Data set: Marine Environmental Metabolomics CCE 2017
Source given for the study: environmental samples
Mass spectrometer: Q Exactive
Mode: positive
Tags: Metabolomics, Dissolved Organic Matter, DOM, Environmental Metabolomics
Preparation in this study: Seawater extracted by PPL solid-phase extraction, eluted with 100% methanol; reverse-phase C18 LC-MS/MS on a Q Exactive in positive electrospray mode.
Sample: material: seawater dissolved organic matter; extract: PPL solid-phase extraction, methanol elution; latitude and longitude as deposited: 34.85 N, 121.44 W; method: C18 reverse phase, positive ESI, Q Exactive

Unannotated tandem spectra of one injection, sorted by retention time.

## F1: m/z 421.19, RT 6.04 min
BEGIN PEAKS
199.1109 0.20
227.1074 0.22
241.1226 0.21
269.1193 0.22
269.1519 0.20
283.1327 0.25
297.1113 0.20
297.1481 0.30
311.1362 0.54
315.1556 0.20
325.1434 0.23
339.1609 0.28
343.1567 0.32
357.1710 0.41
371.1575 0.44
375.1401 0.23
375.1820 0.19
385.1643 0.35
389.1280 0.20
403.1374 0.20
403.1807 0.56
421.1901 1.00
END PEAKS

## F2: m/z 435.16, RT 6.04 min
BEGIN PEAKS
109.0650 0.11
119.0858 0.10
241.1232 0.09
265.1241 0.09
269.1166 0.10
283.1315 0.10
297.1475 0.09
311.1263 0.10
311.1623 0.09
325.1421 0.10
329.1375 0.09
343.1576 0.08
353.1742 0.09
357.1308 0.13
357.1752 0.11
371.1462 0.12
389.1555 0.10
399.1864 0.10
403.1364 0.13
417.1461 0.20
417.1947 0.09
435.1623 1.00
END PEAKS

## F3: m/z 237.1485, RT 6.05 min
BEGIN PEAKS
93.0699 0.03
99.0441 0.04
107.0856 0.03
109.0648 0.05
119.0856 0.03
121.0649 0.05
121.1012 0.02
131.0856 0.04
133.1012 0.03
135.0804 0.06
137.0598 0.06
139.0754 0.04
151.0755 0.02
159.1170 0.28
161.0962 0.02
163.0754 0.10
173.1326 0.03
177.0913 0.03
177.1274 0.09
181.0859 0.17
219.1382 0.09
237.1486 1.00
END PEAKS

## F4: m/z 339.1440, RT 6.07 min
BEGIN PEAKS
145.1012 0.28
173.0963 0.35
175.1123 0.25
187.1119 0.31
201.0911 0.34
205.1229 0.25
215.1072 0.42
219.1017 0.31
229.1227 0.26
233.1169 0.38
243.1015 0.32
247.1320 0.25
261.1124 0.45
275.1280 0.40
275.1637 0.24
279.1232 0.27
293.1382 0.31
303.1591 0.28
307.1187 0.25
321.1335 0.46
321.1702 0.32
339.1425 1.00
END PEAKS

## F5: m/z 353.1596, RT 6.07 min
BEGIN PEAKS
145.1010 0.19
173.0964 0.21
187.1120 0.25
199.1116 0.19
215.1069 0.28
229.1228 0.35
233.1172 0.23
243.1381 0.21
247.1333 0.28
257.1174 0.27
257.1536 0.18
261.1096 0.18
271.1331 0.23
275.1280 0.41
289.1435 0.38
293.1388 0.19
303.1226 0.20
307.1541 0.25
317.1385 0.28
321.1376 0.24
335.1491 0.48
353.1584 1.00
END PEAKS

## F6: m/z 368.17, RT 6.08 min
BEGIN PEAKS
95.0856 0.74
145.1014 0.35
157.1015 0.20
173.0960 0.23
185.0961 0.24
202.1223 0.22
203.1069 0.30
205.1227 0.22
230.1177 0.24
231.1017 0.43
248.1279 0.50
262.1436 1.00
272.1295 0.20
280.1539 0.36
305.1379 0.19
308.1490 0.30
322.1652 0.77
326.1601 0.25
336.1455 0.21
350.1636 0.21
351.1438 0.25
368.1719 0.36
END PEAKS

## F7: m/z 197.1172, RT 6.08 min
BEGIN PEAKS
91.0543 0.05
93.0700 0.10
95.0492 0.07
95.0856 0.13
105.0700 0.29
107.0855 0.07
109.0649 0.14
109.1012 0.11
119.0857 0.34
121.0647 0.09
123.0441 0.05
123.0805 0.21
133.1012 0.08
135.1170 0.07
137.0600 0.10
137.0962 1.00
147.0806 0.21
151.1121 0.08
161.0962 0.08
165.0912 0.30
179.1068 0.30
197.1171 0.48
END PEAKS

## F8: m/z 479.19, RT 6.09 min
BEGIN PEAKS
79.0545 0.16
107.0856 0.31
119.0859 0.15
121.0650 0.14
133.1012 0.17
144.0660 0.22
163.0755 0.14
185.0964 0.16
187.0755 0.14
253.1224 0.16
355.1546 0.20
369.1700 0.16
383.1485 0.20
397.1653 0.15
401.1608 0.14
415.1748 0.26
429.1560 0.15
443.1711 0.14
447.1709 0.20
447.3454 0.20
461.1840 0.34
479.1953 1.00
END PEAKS

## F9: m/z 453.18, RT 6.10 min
BEGIN PEAKS
109.0652 0.27
119.0856 0.34
123.0805 0.30
147.0809 0.32
192.0659 0.31
199.1118 0.27
229.1230 0.29
255.1384 0.29
257.1165 0.28
269.1172 0.29
297.1119 0.26
311.1273 0.33
315.1223 0.34
329.1389 0.35
347.1501 0.28
357.1334 0.44
375.1400 0.32
389.1552 0.37
403.1386 0.29
435.1598 0.35
447.3455 0.32
453.1733 1.00
END PEAKS

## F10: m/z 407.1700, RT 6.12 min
BEGIN PEAKS
215.1068 0.13
227.1072 0.15
241.1226 0.17
255.1376 0.14
269.1171 0.17
269.1536 0.14
283.1332 0.25
287.1280 0.14
297.1482 0.17
301.1432 0.19
311.1277 0.19
315.1593 0.16
325.1435 0.15
329.1389 0.20
343.1544 0.28
347.1512 0.15
361.1652 0.25
371.1441 0.15
371.1922 0.14
375.1475 0.18
389.1590 0.34
407.1696 1.00
END PEAKS

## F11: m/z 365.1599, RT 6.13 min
BEGIN PEAKS
157.1013 0.24
171.1173 0.19
199.1124 0.23
213.1275 0.23
227.1064 0.25
241.1227 0.33
245.1165 0.20
245.1535 0.36
255.1378 0.23
259.1322 0.26
273.1488 0.24
287.1278 0.32
301.1434 0.46
305.1394 0.21
315.1230 0.21
319.1544 0.45
329.1385 0.31
329.1750 0.21
333.1370 0.24
347.1500 0.46
347.1865 0.29
365.1597 1.00
END PEAKS

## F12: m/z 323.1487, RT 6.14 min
BEGIN PEAKS
109.0648 0.20
119.0856 0.23
157.1013 0.29
159.1171 0.23
161.0962 0.25
171.1169 0.27
173.1325 0.23
175.1119 0.23
189.0914 0.21
199.1117 0.23
203.1064 0.36
217.1227 0.38
231.1375 0.32
245.1170 0.42
259.1326 0.41
263.1267 0.30
277.1435 0.38
287.1644 0.25
291.1256 0.21
305.1381 0.74
305.1744 0.33
323.1480 1.00
END PEAKS

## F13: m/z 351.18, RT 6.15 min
BEGIN PEAKS
157.1014 0.49
171.1169 0.48
185.0962 0.48
199.1118 0.54
203.1069 0.47
213.0920 0.53
227.1070 0.49
231.1019 0.50
245.1158 0.60
259.1329 0.52
269.1541 0.48
273.1131 0.55
273.1488 0.56
287.1282 0.70
287.1642 0.59
291.1236 0.50
305.1380 0.77
305.1747 0.53
315.1590 0.55
333.1332 0.93
333.1701 0.87
351.1808 1.00
END PEAKS

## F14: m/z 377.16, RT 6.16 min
BEGIN PEAKS
129.0547 0.19
157.1013 0.13
211.1121 0.14
225.1274 0.15
239.1084 0.11
253.1225 0.16
257.1167 0.13
257.1535 0.11
267.1381 0.13
271.1332 0.19
285.1487 0.14
299.1280 0.20
313.1433 0.23
313.1798 0.13
317.1394 0.14
331.1545 0.30
341.1385 0.15
341.1763 0.11
345.1367 0.11
359.1497 0.29
359.1868 0.15
377.1593 1.00
END PEAKS

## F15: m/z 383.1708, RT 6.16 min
BEGIN PEAKS
145.1015 0.52
161.0966 0.54
189.0912 0.62
213.1276 0.58
217.0862 0.56
217.1230 0.59
227.1074 0.56
231.1018 0.65
231.1380 0.51
241.1233 0.52
245.1168 0.87
259.1326 0.86
273.1126 0.53
277.1431 0.56
287.1279 0.92
301.1436 0.58
305.1386 1.00
319.1547 0.90
333.1341 0.67
347.1494 0.95
365.1613 0.98
383.1738 0.99
END PEAKS

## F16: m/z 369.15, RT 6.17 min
BEGIN PEAKS
119.0856 0.49
159.1170 0.52
161.0965 0.51
173.0963 0.58
189.0913 0.56
203.1069 0.66
217.1226 0.51
227.1076 0.49
231.1018 0.75
245.1170 0.83
249.1118 0.63
259.0959 0.47
259.1335 0.50
263.1279 0.50
273.1125 0.93
291.1226 0.93
305.1387 0.81
319.1178 0.64
333.1323 0.56
337.1251 0.49
351.1415 0.62
369.1510 1.00
END PEAKS

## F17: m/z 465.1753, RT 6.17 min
BEGIN PEAKS
93.0697 0.11
95.0490 0.11
107.0854 0.11
109.0646 0.11
121.0644 0.11
135.0799 0.12
173.0955 0.11
215.1065 0.13
253.1209 0.11
295.1310 0.14
299.1253 0.14
323.1258 0.12
341.1368 0.17
369.1325 0.11
369.1752 0.12
373.1686 0.13
387.1405 0.17
401.1562 0.11
429.1894 0.11
447.1541 0.25
447.3474 0.18
465.1721 1.00
END PEAKS

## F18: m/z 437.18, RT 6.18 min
BEGIN PEAKS
105.0700 0.18
135.0804 0.18
173.0962 0.19
225.1283 0.19
253.1226 0.20
267.1378 0.19
281.1166 0.20
299.1280 0.20
313.1435 0.23
327.1234 0.20
341.1393 0.30
345.1340 0.19
355.1537 0.23
359.1493 0.28
373.1656 0.31
377.1610 0.21
391.1789 0.20
401.1561 0.21
401.2458 0.26
405.1574 0.32
419.1691 0.40
437.1823 1.00
END PEAKS

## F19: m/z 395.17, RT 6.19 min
BEGIN PEAKS
211.1120 0.24
215.1070 0.27
229.1222 0.30
243.1379 0.31
257.1169 0.36
271.1329 0.48
285.1122 0.25
285.1483 0.27
289.1436 0.31
299.1277 0.49
303.1235 0.25
303.1596 0.24
313.1429 0.33
317.1389 0.55
331.1538 0.43
335.1503 0.27
345.1346 0.34
349.1660 0.33
359.1473 0.41
363.1453 0.28
377.1594 0.66
395.1696 1.00
END PEAKS

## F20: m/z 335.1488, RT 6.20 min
BEGIN PEAKS
145.1013 0.15
157.1013 0.22
171.1170 0.18
173.0959 0.17
173.1328 0.16
187.1116 0.19
215.1070 0.24
229.1223 0.30
243.1377 0.27
257.1162 0.22
271.1331 0.29
271.1689 0.20
275.1290 0.18
289.1436 0.39
289.1794 0.15
299.1278 0.16
299.1638 0.20
303.1288 0.15
303.8973 0.21
317.1385 0.39
317.1751 0.30
335.1483 1.00
END PEAKS

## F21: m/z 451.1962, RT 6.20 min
BEGIN PEAKS
93.0699 0.57
95.0491 0.60
109.0646 0.72
119.0856 0.55
163.0758 0.55
173.0963 0.61
225.1274 0.55
267.1379 0.79
271.1326 0.56
281.1174 0.64
327.1220 0.66
327.1598 0.65
337.1411 0.59
341.1375 0.57
355.1547 1.00
369.1710 0.65
373.1660 0.79
387.1827 0.71
415.1785 0.84
419.1348 0.73
433.1471 0.57
447.3481 0.56
END PEAKS

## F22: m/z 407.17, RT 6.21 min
BEGIN PEAKS
157.1015 0.12
241.1228 0.13
255.1383 0.16
269.1174 0.16
283.1329 0.19
297.1484 0.17
301.1439 0.16
311.1277 0.18
315.1589 0.13
325.1434 0.14
329.1387 0.23
343.1544 0.28
343.1924 0.14
347.1502 0.16
357.1339 0.13
361.1656 0.21
371.1473 0.16
371.1863 0.13
375.1473 0.16
389.1570 0.35
389.1991 0.15
407.1692 1.00
END PEAKS

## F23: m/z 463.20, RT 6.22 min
BEGIN PEAKS
95.0492 0.46
109.0648 0.56
119.0856 0.40
123.0804 0.38
135.0806 0.38
147.0805 0.38
149.0963 0.39
151.0755 0.47
157.1012 0.37
173.0963 0.42
239.1068 0.38
279.1372 0.42
325.1424 0.41
339.1589 0.42
367.1562 0.42
385.1282 0.38
385.1664 0.42
403.1761 0.38
427.1753 0.45
431.1739 0.45
445.1905 1.00
447.3461 0.61
END PEAKS

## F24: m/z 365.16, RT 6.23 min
BEGIN PEAKS
109.0649 0.21
185.0961 0.22
187.1120 0.20
199.1120 0.21
213.1275 0.25
227.1071 0.24
241.1224 0.33
245.1166 0.29
255.1383 0.25
259.1327 0.36
269.1174 0.24
273.1489 0.24
287.1280 0.34
301.1433 0.39
305.1387 0.23
319.1541 0.31
329.1379 0.21
329.1755 0.28
333.1363 0.24
347.1494 0.43
347.1873 0.28
365.1592 1.00
END PEAKS

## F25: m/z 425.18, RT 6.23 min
BEGIN PEAKS
161.1289 0.74
199.1117 0.50
227.1085 0.52
241.1235 0.59
245.1168 0.56
255.1007 0.55
259.1333 0.53
269.1172 0.59
287.1278 0.64
301.1436 0.79
311.1278 0.59
315.1223 0.54
329.1387 0.85
333.1344 0.55
347.1501 0.75
361.1676 0.68
365.1613 0.50
375.1437 0.61
379.1783 0.50
389.1576 0.65
393.1567 0.70
407.1718 1.00
END PEAKS

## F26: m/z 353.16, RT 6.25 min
BEGIN PEAKS
159.1168 0.39
173.0960 0.40
175.1118 0.47
187.1118 0.45
215.1073 0.51
229.1223 0.52
233.1171 0.33
243.1012 0.36
243.1380 0.35
247.1326 0.47
257.1174 0.51
261.1489 0.32
271.1327 0.33
275.1277 0.68
275.1638 0.40
289.1434 0.55
293.1387 0.40
307.1540 0.42
317.1382 0.51
321.1332 0.32
335.1492 0.64
353.1593 1.00
END PEAKS

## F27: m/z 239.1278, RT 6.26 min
BEGIN PEAKS
85.0286 0.83
93.0700 0.16
95.0856 0.37
97.0649 0.35
107.0856 0.40
113.0962 0.17
121.0649 0.21
125.0962 1.00
133.1012 0.17
137.0962 0.79
139.0755 0.32
153.0912 0.22
155.1068 0.21
161.0964 0.45
163.0757 0.33
179.1068 0.69
181.0863 0.17
193.1225 0.18
197.1173 0.28
203.1068 0.25
221.1175 0.71
239.1272 0.67
END PEAKS

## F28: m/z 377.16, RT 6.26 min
BEGIN PEAKS
157.1010 0.11
161.0957 0.10
171.1169 0.16
211.1115 0.11
229.1219 0.12
241.0856 0.10
253.1229 0.14
257.1535 0.11
267.1377 0.13
271.1327 0.17
285.1128 0.12
285.1488 0.16
299.1277 0.16
313.1432 0.24
313.1797 0.11
317.1386 0.14
331.1541 0.23
341.1385 0.16
345.1373 0.11
359.1492 0.36
359.1875 0.15
377.1588 1.00
END PEAKS

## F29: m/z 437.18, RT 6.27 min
BEGIN PEAKS
157.1013 0.21
173.0960 0.18
215.1072 0.19
225.1282 0.19
243.1379 0.19
253.1227 0.24
271.1327 0.18
295.1322 0.18
299.1272 0.22
313.1424 0.31
327.1247 0.22
327.1552 0.20
331.1532 0.23
341.1393 0.28
355.1539 0.20
359.1498 0.32
373.1656 0.27
391.1778 0.20
401.1545 0.22
405.1572 0.23
419.1680 0.38
437.1863 1.00
END PEAKS

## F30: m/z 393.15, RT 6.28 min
BEGIN PEAKS
171.1171 0.12
227.1068 0.14
241.1226 0.15
255.1015 0.14
255.1385 0.12
269.1172 0.19
273.1120 0.12
283.1331 0.14
287.1278 0.18
301.1430 0.13
311.1639 0.12
315.1226 0.19
315.1589 0.13
329.1385 0.16
329.1753 0.20
333.1341 0.14
347.1493 0.20
357.1713 0.14
361.1288 0.15
375.1442 0.23
375.1824 0.19
393.1531 1.00
END PEAKS

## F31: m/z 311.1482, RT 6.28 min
BEGIN PEAKS
83.0493 0.13
97.0648 0.09
121.0650 0.07
125.0600 0.09
137.0598 0.07
145.1013 0.07
159.1171 0.08
169.1013 0.08
173.0964 0.12
177.1273 0.07
187.1119 0.20
191.1068 0.17
205.1225 0.45
215.1069 0.19
233.1174 0.84
247.1329 0.14
251.1276 0.11
261.1118 0.14
265.1435 1.00
279.1222 0.09
293.1382 0.12
311.1471 0.43
END PEAKS

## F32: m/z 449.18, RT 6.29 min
BEGIN PEAKS
93.0700 0.11
109.0651 0.13
135.0805 0.11
159.0807 0.11
173.0961 0.11
283.1323 0.11
297.1478 0.10
311.1273 0.11
325.1434 0.14
339.1600 0.13
343.1536 0.12
353.1377 0.12
357.1699 0.12
371.1487 0.11
385.1631 0.16
389.1576 0.11
413.2049 0.13
417.1568 0.18
431.1642 0.23
431.2148 0.10
447.3466 0.13
449.1860 1.00
END PEAKS

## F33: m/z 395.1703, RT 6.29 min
BEGIN PEAKS
109.0648 0.22
211.1116 0.22
215.1072 0.31
229.1222 0.32
243.1379 0.23
257.1173 0.33
271.1328 0.37
275.1275 0.22
285.1486 0.31
289.1435 0.30
299.1276 0.35
303.1592 0.22
313.1430 0.21
317.1386 0.39
331.1539 0.42
335.1498 0.23
345.1348 0.24
349.1653 0.32
359.1491 0.32
363.1459 0.28
377.1588 0.52
395.1699 1.00
END PEAKS

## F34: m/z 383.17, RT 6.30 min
BEGIN PEAKS
109.0648 0.49
157.1016 0.50
173.0962 0.53
199.1118 0.62
203.1068 0.59
217.1227 0.58
227.1079 0.72
231.1016 0.50
241.1225 0.70
245.1172 0.71
259.1328 0.87
273.1121 0.64
287.1277 1.00
291.1224 0.51
301.1431 0.59
305.1380 0.76
319.1539 0.75
333.1331 0.70
347.1491 0.80
351.1443 0.60
365.1601 0.91
383.1749 0.92
END PEAKS

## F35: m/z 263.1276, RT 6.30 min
BEGIN PEAKS
83.0493 0.16
105.0700 0.24
121.0649 0.26
131.0857 0.10
133.0649 0.16
133.1012 0.12
135.0805 0.26
147.1169 0.13
151.0755 0.65
157.1015 0.10
161.1328 0.11
171.1168 0.12
175.1118 0.21
179.0701 0.10
189.1275 0.29
193.1224 0.14
199.1117 0.15
203.1065 0.11
217.1227 1.00
235.1329 0.28
245.1163 0.12
263.1277 0.31
END PEAKS

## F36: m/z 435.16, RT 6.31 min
BEGIN PEAKS
107.0857 0.08
119.0857 0.08
123.0808 0.08
173.0953 0.08
183.1168 0.08
311.1250 0.08
311.1620 0.08
325.1417 0.09
329.1367 0.10
329.1733 0.08
339.1600 0.09
353.1755 0.08
357.1335 0.12
357.1660 0.09
371.1457 0.08
371.1881 0.11
389.1560 0.08
399.1841 0.09
403.1361 0.10
417.1425 0.14
417.1913 0.13
435.1595 1.00
END PEAKS

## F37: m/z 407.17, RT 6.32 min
BEGIN PEAKS
157.1016 0.13
213.1282 0.13
227.1069 0.14
241.1226 0.17
255.1382 0.19
269.1170 0.18
269.1508 0.14
283.1328 0.22
297.1485 0.18
301.1431 0.19
311.1273 0.14
315.1608 0.16
329.1388 0.27
343.1548 0.25
347.1498 0.16
361.1652 0.19
371.1453 0.13
371.1904 0.14
375.1436 0.17
389.1575 0.36
389.2059 0.17
407.1693 1.00
END PEAKS

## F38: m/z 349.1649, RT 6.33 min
BEGIN PEAKS
145.1011 0.21
157.1014 0.23
171.1169 0.26
183.1167 0.22
187.1117 0.21
197.1325 0.21
201.0909 0.22
215.1071 0.24
225.1279 0.24
229.1221 0.33
243.1010 0.20
243.1379 0.35
257.1536 0.27
271.1339 0.29
285.1484 0.51
289.1440 0.24
303.1589 0.43
313.1426 0.27
331.1171 0.21
331.1555 0.62
331.1909 0.20
349.1648 1.00
END PEAKS

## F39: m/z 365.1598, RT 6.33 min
BEGIN PEAKS
157.1011 0.21
199.1120 0.24
203.1067 0.23
213.1272 0.23
217.1221 0.21
227.1072 0.24
241.1225 0.25
255.1382 0.21
259.1324 0.24
269.1170 0.21
273.1485 0.21
283.1687 0.21
287.1274 0.34
301.1432 0.33
301.1794 0.22
305.1386 0.25
319.1539 0.37
329.1382 0.24
329.1752 0.25
347.1494 0.44
347.1861 0.32
365.1591 1.00
END PEAKS

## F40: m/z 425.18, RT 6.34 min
BEGIN PEAKS
109.0649 0.57
135.0807 0.48
173.0969 0.50
203.1070 0.55
241.1234 0.70
245.1164 0.49
255.1380 0.53
269.1174 0.76
283.1330 0.56
287.1277 0.64
301.1429 0.87
311.1270 0.60
315.1216 0.62
329.1383 0.99
333.1339 0.49
343.1543 0.56
347.1492 1.00
361.1669 0.63
375.1428 0.49
389.1579 0.55
393.1556 0.67
407.1700 0.79
END PEAKS

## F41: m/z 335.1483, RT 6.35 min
BEGIN PEAKS
145.1016 0.16
157.1012 0.16
159.1171 0.16
171.1167 0.15
173.0959 0.19
183.1168 0.16
185.1321 0.16
201.1272 0.17
215.1072 0.25
229.1221 0.29
243.1378 0.22
257.1168 0.22
271.1331 0.30
271.1690 0.19
275.1284 0.22
289.1435 0.37
299.1277 0.17
299.1640 0.18
303.1238 0.32
317.1385 0.41
317.1747 0.33
335.1481 1.00
END PEAKS

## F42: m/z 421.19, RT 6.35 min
BEGIN PEAKS
93.0701 0.21
107.0857 0.23
157.1015 0.21
173.0964 0.22
225.1286 0.22
255.1387 0.23
279.1374 0.21
283.1327 0.24
297.1481 0.33
301.1429 0.22
311.1329 0.22
311.1641 0.21
315.1596 0.25
325.1441 0.32
329.1755 0.23
343.1551 0.31
357.1705 0.42
361.1664 0.25
375.1839 0.21
385.1613 0.31
403.1766 0.56
421.1900 1.00
END PEAKS

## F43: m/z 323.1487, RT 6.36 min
BEGIN PEAKS
157.1015 0.25
159.1171 0.23
171.1169 0.25
175.1118 0.22
189.0911 0.22
199.1119 0.24
203.1065 0.26
217.1226 0.30
227.1074 0.20
231.1011 0.21
231.1379 0.29
245.1171 0.36
259.1329 0.43
259.1692 0.22
263.1276 0.26
277.1435 0.36
287.1277 0.19
287.1641 0.20
291.1240 0.18
305.1382 0.47
305.1743 0.29
323.1477 1.00
END PEAKS

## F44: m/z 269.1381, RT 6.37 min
BEGIN PEAKS
93.0699 0.15
111.0441 0.43
117.0700 0.15
121.1012 0.20
123.1169 0.14
131.0856 0.23
135.0806 0.16
135.1169 0.25
149.0962 0.28
155.0633 0.17
159.0807 0.26
163.0755 0.20
163.1120 0.14
177.0912 0.98
181.1225 0.19
191.1067 0.86
195.1016 0.16
205.0861 0.78
209.1171 0.79
219.1016 0.19
237.1123 1.00
251.1261 0.13
END PEAKS

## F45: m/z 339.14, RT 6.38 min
BEGIN PEAKS
145.1012 0.28
149.0964 0.28
159.1166 0.28
161.0964 0.28
173.0962 0.47
177.0915 0.29
187.1119 0.34
201.0913 0.36
205.1225 0.30
215.1066 0.46
219.1021 0.41
229.1221 0.29
233.1175 0.48
243.1017 0.36
261.1117 0.54
275.1278 0.34
279.1230 0.34
293.1381 0.36
303.1587 0.32
321.1331 0.42
321.1701 0.53
339.1419 1.00
END PEAKS

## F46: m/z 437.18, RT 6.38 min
BEGIN PEAKS
109.0650 0.59
133.1017 0.50
147.0807 0.48
211.1124 0.49
253.1236 0.53
271.1329 0.53
281.1175 0.50
285.1116 0.52
295.1322 0.51
299.1278 0.65
313.1429 0.77
327.1284 0.48
327.1570 0.54
331.1544 0.56
341.1393 0.65
355.1541 0.50
359.1495 0.82
373.1620 0.81
391.1777 0.52
401.1544 0.54
405.1564 0.77
419.1646 1.00
END PEAKS

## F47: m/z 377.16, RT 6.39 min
BEGIN PEAKS
107.0857 0.10
183.1168 0.10
211.1123 0.13
215.1080 0.09
225.1278 0.09
229.1228 0.10
239.1063 0.11
253.1226 0.14
267.1382 0.10
271.1326 0.18
285.1488 0.15
299.1282 0.14
313.1433 0.19
313.1795 0.11
317.1394 0.14
331.1543 0.26
341.1403 0.12
341.1762 0.11
345.1355 0.11
359.1493 0.28
359.1867 0.18
377.1588 1.00
END PEAKS

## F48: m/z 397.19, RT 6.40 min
BEGIN PEAKS
123.0806 0.59
189.0914 0.64
203.1069 0.63
213.0916 0.58
217.0860 0.59
227.1071 0.68
231.1012 0.60
241.1228 0.63
259.0952 0.73
259.1332 0.59
273.1140 0.67
273.1475 0.74
283.1305 0.72
287.1257 0.69
291.1208 0.59
301.1413 1.00
315.1567 0.67
319.1153 0.82
319.1527 0.71
361.1626 0.80
365.1198 0.75
379.1777 0.74
END PEAKS

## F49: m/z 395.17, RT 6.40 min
BEGIN PEAKS
173.0965 0.21
215.1064 0.27
229.1223 0.29
243.1384 0.25
253.1231 0.23
257.1172 0.33
271.1331 0.38
285.1124 0.22
285.1481 0.26
289.1438 0.27
299.1275 0.37
303.1589 0.23
313.1423 0.26
317.1386 0.48
331.1540 0.42
335.1496 0.22
345.1335 0.27
349.1654 0.28
359.1488 0.33
363.1458 0.28
377.1598 0.52
395.1687 1.00
END PEAKS

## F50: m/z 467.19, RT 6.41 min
BEGIN PEAKS
81.0337 0.29
107.0856 0.24
135.0804 0.20
141.0546 0.28
153.0545 0.16
173.0963 0.18
175.0752 0.17
183.1168 0.17
218.9576 0.26
269.1172 0.17
283.1328 0.19
311.1269 0.22
329.1378 0.21
343.1541 0.17
371.1483 0.29
385.1648 0.20
389.1603 0.22
403.1764 0.18
431.1715 0.18
447.3478 0.22
449.1778 0.25
467.1903 1.00
END PEAKS

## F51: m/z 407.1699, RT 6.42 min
BEGIN PEAKS
183.1165 0.13
199.1124 0.13
241.1227 0.17
255.1385 0.17
269.1178 0.13
269.1526 0.15
283.1331 0.18
287.1281 0.14
297.1494 0.13
301.1435 0.19
311.1279 0.13
315.1581 0.13
325.1440 0.15
329.1387 0.26
343.1544 0.26
343.1919 0.16
361.1649 0.20
371.1487 0.16
375.1450 0.19
389.1588 0.28
389.1998 0.19
407.1689 1.00
END PEAKS

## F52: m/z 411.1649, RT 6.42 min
BEGIN PEAKS
95.0493 0.92
107.0856 0.18
127.0758 0.24
155.0704 1.00
173.0961 0.18
227.1067 0.19
231.1022 0.16
241.1232 0.18
245.1164 0.23
255.1018 0.17
273.1122 0.21
287.1280 0.21
301.1064 0.20
301.1433 0.19
315.1224 0.24
315.1585 0.19
333.1335 0.26
361.1281 0.17
375.1832 0.18
379.1373 0.16
393.1991 0.17
411.1614 0.58
END PEAKS

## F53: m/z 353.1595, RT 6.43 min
BEGIN PEAKS
119.0856 0.28
159.1172 0.32
173.0965 0.31
187.1119 0.50
215.1069 0.43
229.1226 0.50
233.1167 0.36
243.1007 0.31
243.1385 0.34
247.1327 0.43
257.1174 0.41
261.1120 0.29
275.1281 0.53
289.1434 0.55
293.1384 0.32
303.1229 0.29
307.1535 0.46
317.1386 0.42
321.1337 0.41
335.1483 0.62
335.1852 0.31
353.1583 1.00
END PEAKS

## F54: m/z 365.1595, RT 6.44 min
BEGIN PEAKS
157.1010 0.28
171.1174 0.29
199.1115 0.38
213.1268 0.29
227.1074 0.37
241.1226 0.36
245.1177 0.33
255.1377 0.34
259.1331 0.37
269.1175 0.28
273.1487 0.29
287.1278 0.51
301.1433 0.46
301.1794 0.30
305.1382 0.38
319.1545 0.50
329.1381 0.31
329.1753 0.32
333.1339 0.30
347.1495 0.59
347.1865 0.40
365.1570 1.00
END PEAKS

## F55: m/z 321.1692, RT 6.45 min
BEGIN PEAKS
145.1016 0.21
159.1171 0.29
171.1166 0.22
173.0964 0.28
187.1119 0.25
201.0907 0.26
201.1278 0.23
215.1071 0.35
215.1430 0.21
229.1227 0.24
243.1007 0.28
243.1381 0.29
257.1174 0.21
257.1537 0.45
261.1127 0.25
261.1479 0.24
275.1278 0.35
275.1639 0.45
285.1485 0.39
303.1225 0.30
303.1588 0.72
321.1695 1.00
END PEAKS

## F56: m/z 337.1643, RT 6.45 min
BEGIN PEAKS
145.1012 0.42
157.1015 0.39
171.1173 0.42
173.0963 0.40
185.1326 0.36
187.1121 0.39
189.0912 0.47
203.1069 0.46
213.1275 0.42
217.0862 0.38
217.1224 0.48
231.1025 0.43
231.1382 0.57
245.1170 0.44
245.1534 0.53
259.1333 0.64
273.1488 0.83
277.1438 0.51
291.1590 0.67
301.1430 0.49
301.2012 0.76
319.1544 1.00
END PEAKS

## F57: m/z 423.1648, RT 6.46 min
BEGIN PEAKS
157.1014 0.12
161.0962 0.13
239.1073 0.16
241.1228 0.13
243.1002 0.13
257.1173 0.15
299.1259 0.18
299.1618 0.13
313.1413 0.14
327.1207 0.13
327.1578 0.17
345.1314 0.19
345.1692 0.14
359.1493 0.16
359.1870 0.14
363.1415 0.14
373.1241 0.14
387.1845 0.16
391.1342 0.18
405.1481 0.19
405.1920 0.13
423.1604 1.00
END PEAKS

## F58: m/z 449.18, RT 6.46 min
BEGIN PEAKS
83.0495 0.09
93.0700 0.09
109.0648 0.08
119.0857 0.10
121.1010 0.09
125.0597 0.09
131.0858 0.08
145.1014 0.08
199.1116 0.08
211.1120 0.08
227.1072 0.08
283.1323 0.09
297.1492 0.08
325.1437 0.09
371.1486 0.10
385.1619 0.10
403.1738 0.08
413.1977 0.08
417.1537 0.11
431.1649 0.15
447.3487 0.10
449.1835 1.00
END PEAKS

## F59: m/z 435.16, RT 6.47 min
BEGIN PEAKS
109.0651 0.10
175.1442 0.11
283.1302 0.10
297.1093 0.09
297.1454 0.11
311.1255 0.09
311.1610 0.12
325.1411 0.09
329.1357 0.09
339.1577 0.11
343.1522 0.09
353.1723 0.12
357.1310 0.10
357.1722 0.09
371.1881 0.12
375.1410 0.09
389.1545 0.10
399.1822 0.10
403.1340 0.13
417.1425 0.13
417.1890 0.12
435.1591 1.00
END PEAKS

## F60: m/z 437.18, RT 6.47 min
BEGIN PEAKS
93.0699 0.12
109.0649 0.14
159.0804 0.13
173.0961 0.13
253.1234 0.14
257.1172 0.14
281.1173 0.13
295.1319 0.13
299.1276 0.13
313.1430 0.17
327.1595 0.13
331.1540 0.13
341.1387 0.17
359.1497 0.22
373.1633 0.23
377.1615 0.14
387.1427 0.13
391.1750 0.14
401.1529 0.16
405.1569 0.20
419.1678 0.21
437.1839 1.00
END PEAKS

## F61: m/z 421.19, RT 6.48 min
BEGIN PEAKS
119.0859 0.15
157.1016 0.19
227.1069 0.17
241.1222 0.17
255.1379 0.19
269.1534 0.16
283.1334 0.21
311.1641 0.15
315.1591 0.19
325.1437 0.22
339.1600 0.19
343.1557 0.20
346.8546 0.29
357.1709 0.32
371.1493 0.18
375.1835 0.20
385.1643 0.25
388.8650 0.31
389.1158 0.15
389.1667 0.15
403.1747 0.34
421.1886 1.00
END PEAKS

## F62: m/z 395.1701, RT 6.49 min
BEGIN PEAKS
211.1124 0.23
215.1071 0.27
229.1221 0.29
243.1015 0.24
243.1379 0.24
253.1226 0.23
257.1175 0.32
271.1328 0.35
285.1119 0.26
285.1486 0.27
289.1431 0.31
299.1274 0.32
303.1228 0.23
313.1430 0.24
317.1388 0.41
331.1541 0.36
345.1339 0.24
349.1655 0.25
359.1490 0.29
363.1452 0.30
377.1576 0.42
395.1689 1.00
END PEAKS

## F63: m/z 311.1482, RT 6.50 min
BEGIN PEAKS
83.0493 0.15
97.0648 0.12
125.0597 0.08
137.0597 0.09
169.1013 0.08
173.0964 0.14
177.0911 0.11
187.1118 0.24
191.1068 0.19
205.0862 0.24
205.1225 0.50
215.1071 0.23
219.1015 0.11
233.1174 0.88
247.0959 0.10
247.1326 0.10
251.1273 0.19
261.1118 0.12
265.1433 1.00
279.1209 0.11
293.1377 0.10
311.1476 0.36
END PEAKS
